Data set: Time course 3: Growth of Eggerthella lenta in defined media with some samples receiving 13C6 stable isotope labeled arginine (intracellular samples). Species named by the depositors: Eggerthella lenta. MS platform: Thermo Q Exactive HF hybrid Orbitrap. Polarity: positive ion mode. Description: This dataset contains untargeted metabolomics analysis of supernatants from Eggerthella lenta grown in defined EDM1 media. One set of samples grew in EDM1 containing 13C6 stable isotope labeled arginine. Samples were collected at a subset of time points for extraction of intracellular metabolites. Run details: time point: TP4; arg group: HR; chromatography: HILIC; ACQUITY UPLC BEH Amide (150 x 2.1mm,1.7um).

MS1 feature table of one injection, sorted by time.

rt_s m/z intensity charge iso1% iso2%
516 159.027 5.1e4 - - -
516 473.035 4.9e4 - - -
516 176.103 1.9e5 - - -
516 74.060 1.7e5 - - -
516 133.097 1.3e5 - - -
516 83.060 1.2e5 - - -
516 264.005 1.1e5 - - -
516 181.139 6.9e4 - - -
516 394.038 6.8e4 - - -
516 257.947 6.5e4 - - -
516 267.013 5.8e4 - - -
516 182.123 5.0e4 - - -
517 122.081 1.6e5 - - -
517 138.092 1.0e5 - - -
517 305.229 9.0e4 - - -
517 196.184 6.8e4 - - -
517 364.937 4.5e4 - - -
517 441.298 4.5e4 - - -
518 214.071 2.9e5 - - -
518 268.206 2.3e5 - - -
518 196.152 6.2e4 - - -
518 207.976 4.5e4 - - -
518 277.039 4.5e4 - - -
518 95.049 2.6e5 - - -
518 165.064 4.4e4 - - -
519 100.112 1.5e5 - - -
519 227.957 1.2e5 - - -
519 213.967 4.1e4 - - -
519 217.928 4.0e4 - - -
519 218.212 3.9e4 - - -
519 274.274 3.8e4 - - -
519 204.967 3.7e4 - - -
520 87.092 4.5e5 - - -
520 214.123 9.4e4 - - -
520 197.168 8.7e4 - - -
520 214.127 7.9e4 - - -
520 288.197 4.6e4 - - -
520 141.139 3.7e4 - - -
521 88.076 1.9e5 - - -
521 107.967 4.9e4 - - -
522 139.123 2.4e5 - - -
522 192.024 2.4e5 - - -
522 102.128 1.5e5 - - -
522 243.006 1.3e5 - - -
522 240.176 7.2e4 - - -
522 193.028 7.0e4 - - -
522 269.968 4.5e4 - - -
523 102.055 3.6e5 - - -
523 131.053 3.6e5 - - -
523 106.050 3.5e5 - - -
523 196.117 4.8e4 - - -
523 214.029 2.5e5 - - -
523 237.160 7.4e4 - - -
523 139.050 5.3e4 - - -
524 214.148 3.2e5 1 14 -
524 305.229 1.7e5 - - -
524 198.196 7.3e4 - - -
524 233.122 6.4e4 - - -
524 258.171 5.8e4 - - -
524 142.098 4.4e4 - - -
525 121.087 3.7e5 - - -
525 380.205 1.2e5 - - -
525 119.086 6.4e4 - - -
526 135.114 2.6e5 - - -
526 214.972 1.6e5 - - -
526 365.244 1.1e5 - - -
526 133.097 8.5e4 - - -
526 195.123 6.2e4 - - -
526 352.202 5.0e4 - - -
526 181.431 4.8e4 - - -
526 138.114 5.4e5 - - -
526 70.065 2.9e5 - - -
526 361.233 2.1e5 - - -
526 356.216 1.7e5 - - -
526 147.086 1.7e5 - - -
526 114.075 1.5e5 - - -
526 182.815 1.5e5 - - -
526 181.435 1.4e5 - - -
526 364.236 1.4e5 - - -
526 598.275 8.9e4 - - -
526 90.808 7.3e4 - - -
526 214.051 7.0e4 - - -
526 217.098 6.6e4 - - -
526 90.810 6.6e4 - - -
526 136.099 4.9e4 - - -
526 178.103 4.7e4 - - -
526 226.161 4.3e4 - - -
526 112.076 4.2e4 - - -
527 117.085 4.7e5 - - -
527 119.072 4.5e5 - - -
527 214.105 4.4e5 - - -
527 113.071 3.9e5 - - -
527 166.094 3.2e5 - - -
527 198.177 2.5e5 - - -
527 163.090 2.3e5 - - -
527 88.076 2.0e5 - - -
527 105.045 1.7e5 - - -
527 61.040 1.3e5 - - -
527 90.074 1.0e5 - - -
527 351.199 6.9e4 - - -
527 185.115 5.9e4 - - -
527 100.078 5.7e4 - - -
527 103.077 5.6e4 - - -
527 386.218 5.0e4 - - -
527 200.074 4.8e4 - - -
527 99.055 4.1e4 - - -
527 130.098 3.8e4 - - -
527 384.218 4.7e5 - - -
527 114.092 3.6e5 - - -
527 214.060 1.8e5 - - -
527 124.087 1.5e5 - - -
527 114.055 1.4e5 - - -
527 119.100 7.2e4 - - -
527 206.110 5.5e4 - - -
528 379.201 3.3e5 - - -
528 219.076 1.3e5 - - -
528 407.204 9.3e4 - - -
528 205.102 9.3e4 - - -
528 620.256 7.5e4 - - -
528 597.269 7.4e4 - - -
528 222.078 7.2e4 - - -
528 416.154 6.8e4 - - -
528 383.215 6.6e4 - - -
528 378.198 5.9e4 - - -
528 159.027 5.9e4 - - -
528 281.041 4.5e4 - - -
528 215.152 4.2e4 - - -
528 419.159 3.8e4 - - -
528 142.001 3.7e4 - - -
529 120.066 3.3e5 - - -
529 92.037 1.9e5 - - -
529 417.159 1.8e5 - - -
529 215.176 1.2e5 - - -
529 584.357 7.8e4 - - -
529 192.102 6.1e4 - - -
529 202.099 5.6e4 - - -
529 181.139 4.1e4 - - -
529 175.119 3.8e5 - - -
529 199.089 3.1e5 - - -
529 95.049 2.7e5 - - -
529 196.181 1.9e5 - - -
529 114.066 1.6e5 - - -
529 86.060 1.4e5 - - -
529 159.121 6.5e4 - - -
529 196.120 6.4e4 - - -
529 183.989 4.6e4 - - -
529 178.036 4.5e4 - - -
529 187.079 4.5e4 - - -
530 214.977 7.2e4 - - -
530 439.141 5.4e4 - - -
530 213.869 3.8e4 - - -
530 90.055 5.2e5 - - -
530 131.129 3.2e5 - - -
530 277.069 1.6e5 - - -
530 304.030 8.2e4 - - -
530 220.171 4.9e4 - - -
530 236.043 4.9e4 - - -
530 145.170 4.2e4 - - -
531 88.076 1.8e5 - - -
531 174.128 7.1e4 - - -
531 158.097 5.9e4 - - -
531 218.212 4.1e4 - - -
532 60.045 3.7e5 - - -
532 226.087 2.3e5 - - -
532 106.086 8.6e4 - - -
532 250.178 4.7e4 - - -
532 225.083 3.9e4 - - -
532 157.097 3.7e4 - - -
532 214.033 3.4e5 1 14 -
532 95.049 2.9e5 - - -
532 127.073 4.7e4 - - -
533 214.036 1.9e5 - - -
534 214.116 1.4e5 - - -
534 216.081 1.0e5 - - -
534 119.086 8.3e4 - - -
534 196.184 7.2e4 - - -
534 148.112 4.6e4 - - -
535 203.150 9.4e4 - - -
535 214.138 4.3e4 - - -
535 214.204 6.7e4 - - -
535 210.174 5.9e4 - - -
536 214.057 9.8e4 - - -
537 90.055 4.9e5 - - -
537 214.146 3.3e5 - - -
537 214.036 1.8e5 - - -
537 61.040 1.3e5 - - -
537 214.119 1.2e5 - - -
537 107.967 5.3e4 - - -
537 172.134 4.0e4 - - -
537 199.976 4.7e4 - - -
539 103.123 2.4e5 - - -
539 91.113 1.7e5 - - -
539 108.140 7.8e4 - - -
540 87.092 3.6e5 - - -
540 196.162 2.4e5 - - -
540 214.150 2.3e5 - - -
541 196.166 3.4e5 - - -
541 198.177 2.4e5 - - -
541 88.076 2.1e5 - - -
541 197.168 9.5e4 - - -
